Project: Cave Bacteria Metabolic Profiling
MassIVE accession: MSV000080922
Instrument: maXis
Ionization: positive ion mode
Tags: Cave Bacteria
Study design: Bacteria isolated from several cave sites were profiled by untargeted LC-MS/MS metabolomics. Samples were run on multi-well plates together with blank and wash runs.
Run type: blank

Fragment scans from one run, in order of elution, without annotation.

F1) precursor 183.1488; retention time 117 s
peak_list <- data.frame(moz = c(82.9259, 96.0501, 97.9677, 100.8943, 100.9316, 105.0678, 107.0576, 111.0912, 113.9619, 116.0030, 116.9709, 117.9746, 126.0337, 132.9686, 140.0517, 141.0533, 147.0339, 181.0904),
  i = c(108, 120, 999, 123, 285, 124, 118, 108, 441, 123, 182, 137, 135, 110, 118, 110, 105, 120))

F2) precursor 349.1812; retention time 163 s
peak_list <- data.frame(moz = c(92.0483, 102.1080, 105.0352, 109.0765, 109.1035, 134.9611, 138.0242, 141.0639, 146.9906, 150.1062, 185.0575, 185.0993, 236.1434, 261.1355, 267.0794, 319.3753, 333.9608, 349.1831),
  i = c(117, 117, 143, 124, 155, 122, 125, 122, 119, 138, 124, 124, 122, 125, 122, 120, 140, 999))

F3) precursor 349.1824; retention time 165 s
peak_list <- data.frame(moz = c(84.0794, 110.0730, 117.0631, 124.9970, 133.0123, 156.0156, 159.0907, 167.1032, 208.1134, 208.9976, 219.1530, 225.8241, 267.0769, 268.1493, 273.1231, 285.0874, 295.1976, 349.1822),
  i = c(83, 93, 66, 94, 60, 57, 60, 64, 58, 58, 71, 60, 64, 64, 85, 193, 58, 999))

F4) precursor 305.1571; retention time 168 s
peak_list <- data.frame(moz = c(91.0536, 95.0902, 103.1371, 110.0708, 117.0696, 121.0156, 121.0517, 129.1051, 147.1160, 148.9541, 149.0172, 161.1344, 173.1075, 202.1181, 215.1072, 227.0835, 229.0798, 305.1570),
  i = c(172, 140, 140, 395, 142, 154, 134, 168, 134, 142, 138, 128, 132, 142, 130, 138, 134, 999))

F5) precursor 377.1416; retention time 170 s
peak_list <- data.frame(moz = c(91.0555, 115.9602, 116.0652, 129.0676, 140.0871, 155.1205, 160.9982, 202.1493, 254.0944, 259.1010, 271.0714, 290.1172, 290.1748, 313.1050, 319.1372, 324.1820, 373.1847, 377.1407),
  i = c(152, 176, 128, 117, 143, 117, 122, 133, 129, 119, 307, 121, 129, 133, 310, 160, 117, 999))

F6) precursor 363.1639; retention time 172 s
peak_list <- data.frame(moz = c(94.0655, 97.0306, 110.0712, 129.1042, 131.0889, 153.0724, 172.0931, 220.1104, 226.1587, 255.0603, 263.1599, 264.1120, 271.1113, 275.1129, 287.2126, 299.0938, 305.1578, 363.1616),
  i = c(134, 138, 169, 119, 112, 157, 146, 122, 127, 129, 112, 114, 117, 112, 115, 164, 195, 999))

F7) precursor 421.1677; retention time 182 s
peak_list <- data.frame(moz = c(87.0436, 88.0493, 110.0695, 125.0693, 149.0228, 210.8321, 301.1286, 305.1578, 309.1320, 319.1351, 335.3463, 337.1768, 347.1626, 357.2083, 363.1608, 364.1650, 377.1502, 421.1676),
  i = c(41, 43, 117, 58, 50, 46, 48, 69, 56, 70, 59, 60, 43, 60, 537, 112, 47, 999))

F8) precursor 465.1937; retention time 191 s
peak_list <- data.frame(moz = c(95.0629, 110.0698, 120.0829, 127.0891, 142.0749, 164.0491, 184.1527, 186.1125, 193.1012, 211.0947, 235.1129, 240.1264, 303.1566, 316.9676, 327.1519, 345.2280, 407.1888, 465.1932),
  i = c(106, 267, 201, 162, 116, 104, 111, 163, 127, 126, 130, 106, 112, 144, 114, 112, 352, 999))

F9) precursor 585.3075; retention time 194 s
peak_list <- data.frame(moz = c(110.0707, 136.0762, 155.0858, 156.9854, 172.0995, 235.0938, 350.0760, 487.1847, 490.2652, 497.2601, 540.0323, 541.2488, 542.2549, 567.2955, 568.3011, 569.3052, 580.1923, 585.3079),
  i = c(72, 39, 69, 53, 66, 53, 41, 46, 39, 45, 41, 89, 53, 396, 95, 44, 39, 999))

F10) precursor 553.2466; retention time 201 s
peak_list <- data.frame(moz = c(110.0705, 136.0776, 156.0115, 172.0973, 183.1157, 186.1122, 187.1164, 210.0962, 249.1037, 267.1221, 268.1138, 269.1174, 285.0185, 340.9772, 377.0113, 495.2423, 496.2451, 553.2471),
  i = c(58, 63, 40, 279, 40, 559, 75, 40, 40, 49, 450, 93, 60, 44, 45, 211, 122, 999))

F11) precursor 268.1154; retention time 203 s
peak_list <- data.frame(moz = c(82.0683, 87.0418, 100.0764, 101.0599, 102.0641, 108.0513, 112.0845, 120.0825, 136.9311, 139.1287, 143.0385, 144.0101, 172.0968, 174.9034, 186.1109, 187.1129, 224.8363, 249.1313),
  i = c(136, 291, 130, 999, 102, 91, 100, 122, 102, 100, 104, 93, 110, 91, 439, 119, 93, 125))

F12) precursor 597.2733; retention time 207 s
peak_list <- data.frame(moz = c(84.0429, 101.0701, 110.0711, 115.1226, 136.0738, 141.1022, 154.1021, 183.1487, 217.1193, 226.1598, 268.0483, 354.2501, 372.2136, 449.7358, 463.2864, 492.2433, 539.2659, 597.2723),
  i = c(78, 75, 203, 76, 73, 122, 74, 106, 154, 76, 77, 87, 86, 76, 100, 85, 222, 999))

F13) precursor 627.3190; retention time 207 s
peak_list <- data.frame(moz = c(130.1098, 159.1195, 173.1361, 207.1281, 217.1198, 248.1346, 329.1541, 352.1954, 389.1754, 402.1773, 492.2389, 569.3114, 570.3159, 571.3184, 622.0190, 624.0311, 625.0315, 627.3183),
  i = c(17, 16, 24, 27, 18, 19, 14, 16, 16, 20, 16, 81, 18, 17, 18, 83, 28, 999))

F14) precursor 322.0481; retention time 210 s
peak_list <- data.frame(moz = c(110.0703, 120.0793, 170.0842, 186.0145, 189.0375, 201.0186, 215.0329, 216.0153, 227.9836, 230.0020, 245.9970, 248.0095, 260.0114, 278.0198, 279.0223, 290.0214, 308.0319, 322.0483),
  i = c(128, 97, 79, 108, 90, 107, 130, 80, 130, 195, 310, 273, 503, 823, 85, 618, 999, 308))

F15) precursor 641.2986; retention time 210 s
peak_list <- data.frame(moz = c(86.0963, 139.0654, 148.0577, 159.0718, 199.1793, 200.0995, 212.1444, 252.1303, 266.1219, 314.1625, 353.2182, 453.0383, 519.5312, 526.5868, 558.2353, 577.6190, 583.2921, 641.2974),
  i = c(46, 43, 50, 66, 59, 51, 46, 46, 60, 61, 48, 46, 47, 44, 55, 44, 149, 999))

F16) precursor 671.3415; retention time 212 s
peak_list <- data.frame(moz = c(84.0793, 130.0463, 130.0933, 154.1810, 201.1469, 229.1578, 230.1125, 313.2098, 345.0840, 348.2707, 390.7076, 402.1094, 467.2884, 474.3204, 518.2345, 583.6252, 622.0278, 671.3457),
  i = c(78, 133, 86, 116, 92, 82, 79, 106, 82, 100, 79, 87, 92, 97, 79, 83, 88, 999))

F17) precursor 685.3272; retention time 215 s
peak_list <- data.frame(moz = c(129.1009, 147.0751, 156.1148, 180.0726, 187.1128, 205.0875, 314.1744, 325.1523, 351.1962, 409.2198, 481.2096, 497.5452, 521.2930, 565.2299, 593.7243, 622.0225, 627.3221, 685.3207),
  i = c(333, 189, 120, 131, 158, 120, 169, 128, 147, 125, 152, 139, 153, 124, 135, 128, 158, 999))

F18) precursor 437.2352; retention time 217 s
peak_list <- data.frame(moz = c(84.0801, 91.0516, 110.0706, 120.0798, 129.1024, 136.0733, 159.0919, 171.0655, 175.1102, 177.1001, 178.1319, 181.0950, 235.1208, 244.1662, 363.1856, 392.1902, 410.2296, 437.2350),
  i = c(269, 267, 361, 361, 561, 395, 263, 258, 292, 226, 252, 278, 245, 314, 228, 331, 245, 999))

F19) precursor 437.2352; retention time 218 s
peak_list <- data.frame(moz = c(102.0547, 110.0701, 120.0792, 127.0847, 129.1015, 136.0730, 139.0935, 159.0866, 207.1033, 225.0923, 235.1208, 239.1463, 244.1695, 290.1354, 314.1645, 324.1948, 353.1858, 437.2343),
  i = c(200, 579, 509, 183, 678, 255, 162, 166, 196, 173, 204, 186, 230, 168, 160, 192, 163, 999))

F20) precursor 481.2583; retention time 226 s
peak_list <- data.frame(moz = c(84.0789, 86.0976, 110.0710, 120.0793, 127.0488, 129.1010, 155.0816, 158.0903, 178.1333, 197.0984, 226.1177, 226.1467, 229.1219, 234.1304, 240.1357, 348.2076, 364.1163, 481.2606),
  i = c(176, 138, 378, 141, 115, 237, 110, 107, 139, 122, 139, 125, 109, 126, 117, 154, 113, 999))

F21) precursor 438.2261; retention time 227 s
peak_list <- data.frame(moz = c(86.0950, 88.0364, 110.0694, 112.0873, 120.0802, 129.1010, 130.0504, 144.0770, 147.0387, 172.0961, 178.1367, 209.0889, 209.1054, 227.1199, 231.1435, 270.1907, 272.1434, 395.2037),
  i = c(585, 481, 716, 410, 768, 999, 373, 436, 421, 365, 429, 447, 440, 458, 369, 447, 440, 414))

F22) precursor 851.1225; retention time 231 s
peak_list <- data.frame(moz = c(129.1012, 148.0581, 157.1342, 173.1299, 185.1296, 186.0830, 201.1258, 213.1592, 247.1288, 269.1220, 287.1354, 301.2025, 370.2083, 453.2396, 552.3241, 571.3301, 702.3529, 807.9942),
  i = c(190, 164, 999, 317, 682, 279, 214, 158, 526, 245, 209, 166, 166, 158, 159, 207, 159, 186))

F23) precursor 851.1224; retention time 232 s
peak_list <- data.frame(moz = c(86.0963, 129.1067, 148.0606, 157.1333, 185.1283, 185.1633, 186.0927, 186.1282, 198.0941, 201.1227, 213.1623, 247.1307, 248.1376, 256.1665, 257.1733, 287.1318, 300.1901, 323.1744),
  i = c(182, 148, 456, 999, 571, 221, 185, 300, 137, 181, 188, 529, 172, 328, 139, 190, 222, 207))

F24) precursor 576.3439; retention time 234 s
peak_list <- data.frame(moz = c(86.0952, 110.0703, 112.0887, 120.0801, 129.1022, 136.0828, 138.1340, 148.0608, 155.0826, 183.1479, 195.1166, 201.1269, 213.0807, 226.1557, 229.1176, 243.0632, 409.1770, 483.2921),
  i = c(430, 334, 329, 729, 999, 249, 306, 261, 430, 343, 353, 369, 251, 350, 313, 266, 256, 282))

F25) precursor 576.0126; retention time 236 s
peak_list <- data.frame(moz = c(84.0790, 86.0939, 102.0526, 110.0701, 120.0798, 129.1017, 136.0747, 141.0986, 156.0825, 169.0978, 201.1217, 203.1018, 216.1365, 217.1193, 229.1189, 256.1282, 266.1265, 385.1944),
  i = c(242, 547, 180, 410, 245, 999, 307, 230, 344, 362, 233, 184, 272, 185, 318, 185, 236, 205))

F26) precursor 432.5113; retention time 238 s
peak_list <- data.frame(moz = c(84.0787, 86.0961, 110.0711, 120.0802, 129.1015, 132.0994, 136.0749, 141.1026, 159.0932, 169.0974, 171.1116, 183.1120, 186.1255, 197.1296, 201.1221, 216.1333, 254.1478, 315.1987),
  i = c(112, 315, 137, 206, 999, 100, 84, 304, 110, 372, 82, 89, 107, 87, 301, 224, 102, 88))

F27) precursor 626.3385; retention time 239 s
peak_list <- data.frame(moz = c(86.0963, 110.0695, 120.0807, 129.1021, 136.0733, 149.0621, 153.0428, 155.0799, 274.1092, 374.9566, 469.3023, 540.0007, 541.0098, 542.0093, 559.0187, 622.0356, 623.0315, 624.0295),
  i = c(88, 120, 135, 97, 68, 53, 58, 52, 54, 64, 51, 75, 95, 86, 68, 86, 999, 454))

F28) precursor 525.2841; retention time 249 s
peak_list <- data.frame(moz = c(84.0428, 84.0790, 102.0537, 110.0709, 120.0804, 129.1013, 159.0883, 173.1276, 183.1510, 211.1420, 215.0971, 215.1363, 226.1586, 240.1032, 277.1015, 313.1498, 508.2299, 525.2858),
  i = c(146, 153, 188, 317, 221, 273, 195, 233, 332, 230, 164, 168, 225, 145, 164, 204, 143, 999))

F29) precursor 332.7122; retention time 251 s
peak_list <- data.frame(moz = c(84.0805, 110.0708, 113.1032, 120.0826, 129.1022, 130.0819, 139.0852, 142.1252, 147.1124, 151.0828, 152.1401, 156.1004, 184.1007, 201.1212, 212.1430, 255.1422, 318.1784, 330.1935),
  i = c(774, 214, 279, 275, 999, 242, 270, 257, 229, 221, 229, 246, 264, 623, 231, 229, 234, 225))

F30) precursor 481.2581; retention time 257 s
peak_list <- data.frame(moz = c(84.0790, 102.1100, 107.0597, 110.0705, 116.0707, 120.0795, 129.0636, 129.1005, 173.1290, 181.0984, 195.1098, 197.1287, 211.1396, 227.1042, 254.1640, 294.1874, 350.2159, 481.2628),
  i = c(98, 106, 146, 249, 99, 216, 123, 263, 128, 99, 111, 161, 131, 137, 110, 95, 132, 999))

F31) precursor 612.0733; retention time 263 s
peak_list <- data.frame(moz = c(110.0719, 116.0672, 118.0912, 120.0813, 129.1015, 136.0762, 166.0632, 181.0993, 186.0905, 200.1041, 213.0889, 214.0820, 217.1231, 233.1714, 245.0941, 277.1534, 468.2213, 494.7425),
  i = c(674, 354, 248, 999, 541, 380, 272, 230, 274, 232, 236, 245, 230, 243, 239, 281, 256, 343))

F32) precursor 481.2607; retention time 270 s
peak_list <- data.frame(moz = c(84.0821, 110.0702, 120.0825, 129.1015, 167.1202, 195.1153, 196.1070, 197.1242, 197.8871, 209.0917, 217.1360, 231.1015, 257.1802, 367.1342, 369.8434, 385.1170, 402.9430, 481.2607),
  i = c(222, 550, 261, 386, 111, 174, 130, 119, 117, 176, 151, 170, 117, 114, 117, 119, 113, 999))

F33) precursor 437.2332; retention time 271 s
peak_list <- data.frame(moz = c(84.0830, 97.0383, 110.0690, 114.0692, 120.0799, 129.1022, 132.0820, 139.0867, 156.0725, 201.1215, 215.1457, 220.1317, 235.9875, 241.1146, 266.1237, 279.1297, 340.1894, 437.2338),
  i = c(146, 148, 353, 145, 308, 659, 193, 188, 204, 140, 153, 207, 140, 166, 148, 151, 148, 999))

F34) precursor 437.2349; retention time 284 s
peak_list <- data.frame(moz = c(104.0475, 120.0819, 124.1129, 129.1013, 147.0797, 156.0784, 172.0953, 173.0941, 173.1256, 175.1236, 249.1156, 255.1092, 261.0680, 269.0288, 277.1720, 331.2107, 384.9727, 437.2338),
  i = c(124, 134, 118, 175, 130, 171, 209, 112, 160, 131, 152, 121, 122, 155, 115, 137, 121, 999))

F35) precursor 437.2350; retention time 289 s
peak_list <- data.frame(moz = c(84.0804, 110.0704, 120.0800, 129.1029, 130.0616, 136.0756, 172.0986, 179.0792, 195.1080, 196.0683, 221.9634, 229.0437, 254.1324, 267.1412, 270.1745, 313.2047, 402.2237, 437.2329),
  i = c(144, 382, 360, 205, 159, 287, 203, 139, 183, 141, 134, 142, 168, 154, 153, 193, 136, 999))

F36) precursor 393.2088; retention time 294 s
peak_list <- data.frame(moz = c(84.0769, 110.0707, 120.0821, 124.0398, 135.9721, 136.0764, 140.0775, 149.0253, 159.0919, 195.1033, 267.0744, 301.0802, 309.1483, 311.1650, 313.2028, 330.1862, 347.1872, 393.2083),
  i = c(160, 367, 219, 141, 132, 162, 155, 275, 145, 141, 188, 139, 178, 179, 134, 171, 190, 999))

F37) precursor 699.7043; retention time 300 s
peak_list <- data.frame(moz = c(86.0950, 110.0685, 120.0826, 129.1014, 159.0911, 173.0880, 173.1269, 201.1228, 207.1238, 228.1342, 233.1302, 235.1194, 254.1530, 276.1577, 315.1695, 339.2012, 339.2352, 391.1937),
  i = c(274, 314, 322, 999, 228, 218, 350, 244, 194, 210, 210, 398, 186, 306, 298, 222, 222, 220))

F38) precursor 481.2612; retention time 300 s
peak_list <- data.frame(moz = c(84.0807, 86.0613, 127.0982, 129.1022, 131.0820, 159.0886, 172.0972, 203.1042, 210.0967, 217.1281, 235.1192, 244.0900, 258.1407, 274.1094, 280.1185, 349.7153, 367.1343, 481.2614),
  i = c(74, 92, 95, 189, 93, 96, 92, 97, 76, 98, 101, 74, 76, 112, 73, 82, 108, 999))

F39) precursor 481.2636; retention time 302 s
peak_list <- data.frame(moz = c(102.0538, 110.0715, 120.0793, 127.0534, 129.0667, 130.0622, 139.0186, 203.1111, 203.1423, 234.9445, 236.1342, 287.9307, 307.1048, 308.8525, 335.3573, 388.0994, 399.1813, 481.2631),
  i = c(79, 366, 79, 78, 78, 122, 85, 85, 79, 84, 84, 82, 89, 88, 83, 81, 100, 999))

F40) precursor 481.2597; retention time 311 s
peak_list <- data.frame(moz = c(84.0794, 86.0956, 110.0707, 115.0854, 120.0781, 128.0579, 129.1019, 148.0844, 172.0965, 183.1471, 235.1426, 237.1403, 251.1530, 268.1233, 277.2351, 295.1976, 414.2256, 481.2624),
  i = c(147, 161, 183, 132, 144, 110, 175, 131, 147, 135, 111, 114, 116, 144, 108, 151, 108, 999))

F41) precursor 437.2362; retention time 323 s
peak_list <- data.frame(moz = c(95.0844, 101.0723, 104.0800, 110.0692, 129.1000, 172.0936, 183.1132, 231.0609, 247.0777, 301.1910, 323.1952, 325.1493, 382.9051, 385.1753, 408.8908, 413.1747, 426.7597, 437.2359),
  i = c(105, 107, 96, 123, 227, 107, 98, 105, 141, 124, 128, 106, 98, 103, 105, 121, 100, 999))

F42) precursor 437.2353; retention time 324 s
peak_list <- data.frame(moz = c(93.0543, 109.0684, 120.0777, 129.1012, 130.0523, 140.0848, 159.1007, 172.0949, 239.1590, 256.1806, 291.1442, 303.1744, 322.0919, 329.7282, 359.1950, 369.2058, 412.1772, 437.2352),
  i = c(85, 106, 133, 194, 92, 88, 89, 144, 95, 109, 93, 85, 94, 103, 98, 90, 98, 999))

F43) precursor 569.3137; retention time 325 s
peak_list <- data.frame(moz = c(84.0807, 86.0989, 112.0888, 116.0687, 120.0798, 130.0850, 155.0897, 175.1237, 204.2546, 212.1455, 244.1302, 251.0981, 279.0983, 301.0333, 369.2096, 391.1837, 420.2309, 569.3134),
  i = c(281, 171, 145, 165, 417, 202, 152, 233, 140, 154, 215, 175, 208, 165, 136, 176, 151, 999))

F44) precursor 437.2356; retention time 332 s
peak_list <- data.frame(moz = c(101.0722, 105.0698, 120.1000, 136.0394, 140.0776, 152.0535, 158.0918, 214.0510, 240.1311, 252.1474, 255.1061, 260.2048, 272.1581, 323.8957, 369.8742, 385.6947, 411.9993, 437.2316),
  i = c(131, 97, 96, 108, 114, 99, 93, 103, 126, 94, 119, 105, 100, 94, 110, 107, 105, 999))

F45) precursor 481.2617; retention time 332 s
peak_list <- data.frame(moz = c(84.0429, 84.0885, 88.0420, 110.0714, 120.0820, 124.0753, 125.1071, 129.1037, 172.0915, 202.8591, 210.0535, 212.0924, 267.0664, 268.0386, 291.1371, 339.2270, 432.2134, 481.2614),
  i = c(88, 90, 100, 121, 224, 97, 131, 197, 168, 92, 90, 89, 92, 95, 93, 159, 103, 999))

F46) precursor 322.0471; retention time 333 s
peak_list <- data.frame(moz = c(158.0107, 186.0080, 197.9720, 201.0169, 215.0327, 215.9845, 227.9832, 230.0015, 245.9944, 248.0094, 257.9926, 260.0121, 261.0077, 278.0203, 289.1081, 290.0212, 308.0313, 322.0480),
  i = c(90, 90, 114, 91, 97, 87, 86, 83, 260, 251, 75, 485, 84, 579, 69, 385, 999, 342))

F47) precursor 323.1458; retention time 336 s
peak_list <- data.frame(moz = c(110.0726, 153.9800, 201.0153, 209.0235, 215.0332, 227.9829, 229.9969, 245.9951, 248.0108, 251.1190, 260.0110, 261.0023, 262.0046, 278.0217, 290.0212, 292.0300, 308.0319, 323.1469),
  i = c(143, 181, 120, 82, 83, 246, 318, 466, 119, 253, 963, 87, 82, 576, 575, 113, 999, 527))

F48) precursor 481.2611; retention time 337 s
peak_list <- data.frame(moz = c(103.0644, 110.0706, 119.0480, 129.1012, 172.0986, 173.1284, 186.1138, 207.0307, 266.9659, 268.9377, 273.1396, 280.0555, 311.0609, 397.1982, 412.2336, 424.2132, 476.7466, 481.2612),
  i = c(110, 130, 143, 257, 153, 161, 127, 112, 115, 125, 158, 123, 143, 115, 120, 125, 120, 999))

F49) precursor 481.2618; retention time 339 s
peak_list <- data.frame(moz = c(54.9500, 86.0961, 98.9768, 110.0706, 140.9165, 166.0615, 172.0961, 210.0969, 226.1619, 256.8873, 295.1104, 302.0802, 360.1713, 384.1779, 392.1711, 392.7263, 476.2552, 481.2603),
  i = c(94, 101, 85, 186, 81, 94, 155, 88, 85, 82, 84, 103, 82, 91, 84, 95, 93, 999))

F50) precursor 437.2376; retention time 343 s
peak_list <- data.frame(moz = c(86.0963, 93.8940, 172.0628, 172.0949, 179.0553, 185.0468, 190.9226, 199.8383, 229.9742, 240.0880, 253.0829, 256.9892, 266.1317, 317.7611, 329.1903, 416.3481, 424.7167, 437.2358),
  i = c(109, 104, 138, 191, 114, 111, 107, 115, 114, 103, 107, 103, 103, 104, 131, 106, 126, 999))

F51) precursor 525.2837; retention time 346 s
peak_list <- data.frame(moz = c(86.0979, 98.9728, 112.0866, 129.1019, 136.0788, 210.1083, 225.0421, 235.1150, 240.1351, 261.1227, 266.1252, 301.1596, 302.1056, 307.1479, 321.7206, 402.9352, 523.2796, 525.2866),
  i = c(173, 152, 131, 335, 160, 138, 125, 217, 198, 149, 162, 138, 131, 133, 121, 139, 196, 999))

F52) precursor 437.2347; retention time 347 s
peak_list <- data.frame(moz = c(84.0575, 87.0414, 108.0327, 120.0816, 132.0831, 142.0537, 152.0804, 159.9711, 228.1360, 229.1339, 237.9214, 240.0901, 243.0632, 249.0153, 283.0974, 315.0587, 395.1524, 437.2356),
  i = c(83, 83, 94, 135, 80, 80, 79, 78, 83, 102, 82, 80, 87, 78, 78, 96, 91, 999))

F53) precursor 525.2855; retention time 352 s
peak_list <- data.frame(moz = c(84.0834, 129.0992, 134.0712, 136.0788, 137.0102, 147.0677, 185.0872, 235.1100, 250.8883, 266.0570, 287.0442, 295.1477, 315.0878, 337.1004, 384.9767, 446.1640, 451.7953, 525.2863),
  i = c(145, 113, 72, 104, 76, 66, 68, 66, 71, 90, 77, 88, 76, 82, 67, 80, 73, 999))

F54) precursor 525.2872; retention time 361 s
peak_list <- data.frame(moz = c(110.0722, 129.1043, 140.0722, 155.0860, 167.0905, 168.1044, 172.0951, 226.1230, 264.9205, 266.0671, 362.9116, 379.8576, 384.7314, 411.6850, 423.0105, 463.2072, 503.7950, 525.2860),
  i = c(181, 123, 96, 80, 79, 76, 136, 84, 87, 76, 77, 98, 83, 84, 81, 84, 83, 999))

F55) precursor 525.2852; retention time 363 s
peak_list <- data.frame(moz = c(119.0480, 129.0999, 145.0235, 172.0973, 186.1165, 247.1588, 277.1701, 282.0650, 287.9881, 293.2099, 317.1678, 336.1551, 368.9841, 440.4222, 442.5398, 490.0762, 495.2870, 525.2874),
  i = c(89, 94, 94, 146, 125, 95, 103, 94, 95, 121, 111, 134, 116, 108, 97, 90, 104, 999))

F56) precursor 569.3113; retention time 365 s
peak_list <- data.frame(moz = c(101.0722, 172.0948, 205.0166, 225.1138, 239.1373, 249.1115, 280.1520, 284.0918, 285.0172, 321.9847, 327.3357, 351.7295, 371.1753, 372.1448, 385.2656, 427.1373, 471.9455, 569.3122),
  i = c(107, 175, 112, 126, 113, 108, 116, 161, 112, 108, 123, 112, 161, 113, 126, 110, 121, 999))

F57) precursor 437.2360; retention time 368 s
peak_list <- data.frame(moz = c(87.0582, 110.9740, 130.0877, 142.9460, 158.0824, 159.0770, 173.0996, 208.0791, 212.0909, 245.1317, 276.1505, 299.0742, 305.0878, 345.1914, 358.8897, 390.1777, 399.2410, 437.2345),
  i = c(112, 112, 180, 114, 135, 110, 122, 107, 128, 149, 111, 105, 128, 110, 108, 114, 118, 999))

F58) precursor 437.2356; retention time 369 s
peak_list <- data.frame(moz = c(116.9535, 132.0443, 133.0329, 136.0858, 189.0103, 212.0863, 219.0780, 219.1149, 265.0674, 276.1506, 297.0585, 301.0771, 310.1398, 335.0879, 338.1151, 347.2146, 407.2159, 437.2362),
  i = c(104, 90, 86, 99, 99, 216, 93, 101, 88, 106, 137, 88, 103, 89, 195, 101, 107, 999))

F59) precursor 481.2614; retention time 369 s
peak_list <- data.frame(moz = c(96.0716, 120.0789, 155.0911, 156.1025, 172.0945, 177.0204, 180.1102, 211.0170, 211.1036, 214.8691, 254.1008, 288.9876, 290.9135, 313.9142, 419.2168, 427.2414, 435.3352, 481.2603),
  i = c(81, 77, 70, 69, 174, 70, 76, 72, 72, 71, 108, 67, 71, 78, 80, 73, 75, 999))

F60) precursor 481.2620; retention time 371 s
peak_list <- data.frame(moz = c(101.0702, 119.0566, 125.9824, 135.0812, 151.0404, 158.0782, 172.0973, 190.0036, 253.1067, 254.0973, 270.1778, 294.8425, 308.1682, 341.2362, 359.2474, 466.2363, 479.2693, 481.2601),
  i = c(67, 73, 57, 56, 57, 64, 128, 57, 66, 138, 57, 58, 55, 65, 55, 62, 60, 999))

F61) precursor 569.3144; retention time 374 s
peak_list <- data.frame(moz = c(95.0843, 102.0558, 110.0722, 129.1043, 130.0858, 185.1307, 256.1646, 296.8872, 298.1696, 316.1304, 345.8861, 346.9331, 352.9720, 356.9230, 387.1094, 424.1517, 544.6572, 569.3156),
  i = c(154, 136, 237, 280, 158, 132, 138, 126, 142, 162, 128, 164, 132, 128, 156, 130, 160, 999))

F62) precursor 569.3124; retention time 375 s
peak_list <- data.frame(moz = c(84.0447, 102.0578, 120.0827, 142.1025, 158.0829, 164.9211, 183.7753, 204.1238, 282.1364, 300.8114, 337.2382, 355.1792, 371.1981, 406.8470, 411.2089, 534.2828, 567.3604, 569.3119),
  i = c(88, 90, 92, 95, 93, 88, 115, 95, 104, 88, 116, 103, 101, 98, 88, 92, 99, 999))

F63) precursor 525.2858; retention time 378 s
peak_list <- data.frame(moz = c(109.0289, 149.1410, 219.0766, 237.8603, 249.1165, 256.1741, 333.1297, 342.1513, 375.2304, 380.0009, 394.8643, 403.1748, 438.9260, 462.8778, 469.7112, 478.8409, 523.2737, 525.2868),
  i = c(75, 95, 78, 86, 84, 87, 81, 84, 78, 96, 82, 110, 79, 89, 92, 81, 83, 999))

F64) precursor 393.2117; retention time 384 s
peak_list <- data.frame(moz = c(84.9621, 139.0843, 148.9032, 149.0240, 163.0328, 190.9666, 194.8845, 195.0205, 195.0510, 211.0228, 245.0882, 267.0818, 287.1523, 295.2490, 300.9909, 319.2406, 379.3077, 393.2098),
  i = c(147, 117, 122, 120, 103, 116, 128, 112, 105, 101, 117, 117, 146, 114, 101, 103, 146, 999))

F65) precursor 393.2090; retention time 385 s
peak_list <- data.frame(moz = c(81.0684, 99.0718, 110.0692, 116.0695, 136.9254, 139.0843, 149.0230, 150.0016, 165.1076, 167.0005, 176.8597, 180.0702, 215.8609, 262.8925, 263.1279, 298.1147, 327.1591, 393.2097),
  i = c(101, 116, 122, 110, 117, 125, 402, 104, 133, 142, 135, 101, 102, 104, 258, 107, 144, 999))

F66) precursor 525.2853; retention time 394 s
peak_list <- data.frame(moz = c(140.0707, 169.1396, 170.1026, 172.0961, 173.8983, 201.0909, 235.7803, 259.1289, 268.1106, 311.1873, 353.0470, 357.1899, 376.9423, 407.1844, 411.0654, 479.2750, 485.0160, 525.2883),
  i = c(58, 62, 66, 115, 68, 58, 70, 82, 97, 85, 60, 61, 67, 77, 89, 64, 60, 999))

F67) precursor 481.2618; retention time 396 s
peak_list <- data.frame(moz = c(90.9797, 98.9768, 101.1303, 155.0291, 172.0973, 189.0679, 197.0969, 217.0865, 224.9321, 240.0857, 254.0943, 266.9540, 323.2060, 340.1726, 341.2440, 351.0516, 440.8232, 481.2605),
  i = c(89, 77, 65, 65, 124, 68, 67, 100, 66, 79, 120, 68, 66, 75, 69, 77, 66, 999))

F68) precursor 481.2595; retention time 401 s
peak_list <- data.frame(moz = c(87.0406, 119.0437, 145.9971, 172.0968, 191.0739, 227.9712, 243.9475, 265.1827, 276.0054, 289.1364, 299.2141, 313.1304, 343.1634, 345.2089, 346.2080, 403.1431, 444.9814, 481.2622),
  i = c(65, 60, 57, 105, 59, 67, 74, 63, 69, 61, 62, 57, 60, 60, 64, 59, 57, 999))

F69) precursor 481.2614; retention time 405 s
peak_list <- data.frame(moz = c(88.0254, 129.1030, 143.0745, 159.1348, 172.0975, 225.1170, 226.0694, 233.1187, 246.9404, 257.0851, 263.1152, 293.1183, 345.1907, 371.2715, 384.1783, 387.3211, 439.9557, 481.2622),
  i = c(98, 70, 72, 72, 190, 71, 73, 77, 76, 101, 72, 70, 72, 110, 74, 72, 82, 999))

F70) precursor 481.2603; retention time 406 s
peak_list <- data.frame(moz = c(113.0675, 129.0691, 143.0721, 146.0908, 158.9343, 162.9945, 172.0976, 211.1435, 263.2861, 265.9732, 310.9981, 345.1992, 369.1716, 379.1183, 439.2721, 459.2545, 478.2891, 481.2629),
  i = c(67, 51, 54, 52, 57, 54, 101, 56, 52, 57, 53, 63, 54, 57, 56, 52, 64, 999))

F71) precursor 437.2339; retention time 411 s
peak_list <- data.frame(moz = c(110.0691, 130.0895, 145.1073, 157.0627, 172.1002, 178.9915, 187.0288, 188.0741, 195.0954, 231.1363, 257.7770, 263.0730, 306.8124, 346.2227, 366.8681, 373.2040, 389.1785, 437.2341),
  i = c(67, 106, 75, 70, 71, 74, 94, 119, 73, 74, 67, 67, 81, 68, 73, 88, 74, 999))

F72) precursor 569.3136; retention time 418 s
peak_list <- data.frame(moz = c(113.0758, 157.1100, 238.0749, 240.0820, 254.0976, 255.0332, 309.6671, 345.9231, 367.1308, 384.6923, 388.2086, 397.0279, 415.1243, 419.0621, 440.9356, 451.1411, 528.1851, 569.3123),
  i = c(113, 84, 90, 106, 198, 85, 83, 98, 87, 88, 88, 85, 123, 87, 108, 83, 84, 999))

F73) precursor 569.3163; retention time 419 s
peak_list <- data.frame(moz = c(97.0385, 130.0488, 133.9885, 157.8960, 158.0798, 212.0638, 221.1618, 250.9359, 254.1113, 279.9094, 301.1759, 321.0298, 335.7291, 344.1621, 405.0253, 411.2094, 481.0100, 569.3132),
  i = c(113, 130, 158, 115, 117, 134, 115, 122, 145, 113, 115, 122, 119, 119, 128, 135, 124, 999))

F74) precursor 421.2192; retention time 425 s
peak_list <- data.frame(moz = c(82.9423, 107.9708, 110.0724, 157.0104, 172.0965, 181.1950, 198.9963, 213.0408, 216.9634, 272.9164, 281.0345, 296.2096, 301.7535, 313.2039, 338.9564, 349.1959, 355.1697, 421.2188),
  i = c(106, 116, 102, 102, 100, 96, 124, 99, 107, 97, 96, 107, 127, 107, 131, 112, 97, 999))
